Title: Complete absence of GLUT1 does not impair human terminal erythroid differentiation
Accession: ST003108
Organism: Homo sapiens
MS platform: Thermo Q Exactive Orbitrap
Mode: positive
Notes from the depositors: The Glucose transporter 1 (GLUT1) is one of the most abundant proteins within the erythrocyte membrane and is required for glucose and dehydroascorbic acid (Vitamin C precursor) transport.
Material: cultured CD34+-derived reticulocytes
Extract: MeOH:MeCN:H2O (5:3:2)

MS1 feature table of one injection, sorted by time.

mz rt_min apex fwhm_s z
221.0842 1.52 1.1e4 13 -
208.9436 1.53 1.8e4 42 -
217.9597 1.53 1.2e4 13 -
127.9722 1.53 7.4e3 8 -
283.2629 1.53 2.1e4 57 -
628.1941 1.53 1.9e4 52 -
185.1536 1.53 1.6e4 51 -
450.0184 1.53 1.1e4 11 -
269.2108 1.53 1.0e4 13 -
183.1379 1.53 9.2e3 16 -
167.0555 1.54 2.6e4 62 -
145.0351 1.54 1.4e4 41 -
199.1692 1.54 1.3e4 45 -
163.9980 1.54 1.2e4 32 -
157.0863 1.54 1.2e4 20 -
71.0500 1.54 9.0e3 4 -
89.9405 1.55 2.8e4 53 -
87.5064 1.55 2.3e4 37 -
235.1692 1.55 1.7e4 57 -
257.2473 1.55 1.3e4 36 -
130.1228 1.55 1.3e4 48 -
90.9773 1.55 1.3e4 34 -
183.1018 1.55 1.3e4 25 -
149.9528 1.55 1.1e4 14 -
293.1744 1.55 1.1e4 16 -
135.9700 1.55 1.1e4 13 -
172.1524 1.55 1.1e4 24 -
464.1304 1.55 1.0e4 28 -
348.0700 1.55 9.3e3 5 -
213.1848 1.55 8.4e3 12 -
119.0858 1.55 7.9e3 5 -
142.1169 1.56 2.1e5 63 -
162.9981 1.56 1.4e5 41 -
72.9380 1.56 8.1e4 56 -
139.9632 1.56 7.6e4 54 -
167.9771 1.56 5.8e4 41 -
171.9929 1.56 4.9e4 47 -
135.9454 1.56 4.6e4 46 -
112.9562 1.56 3.6e4 55 -
554.1755 1.56 2.2e4 57 -
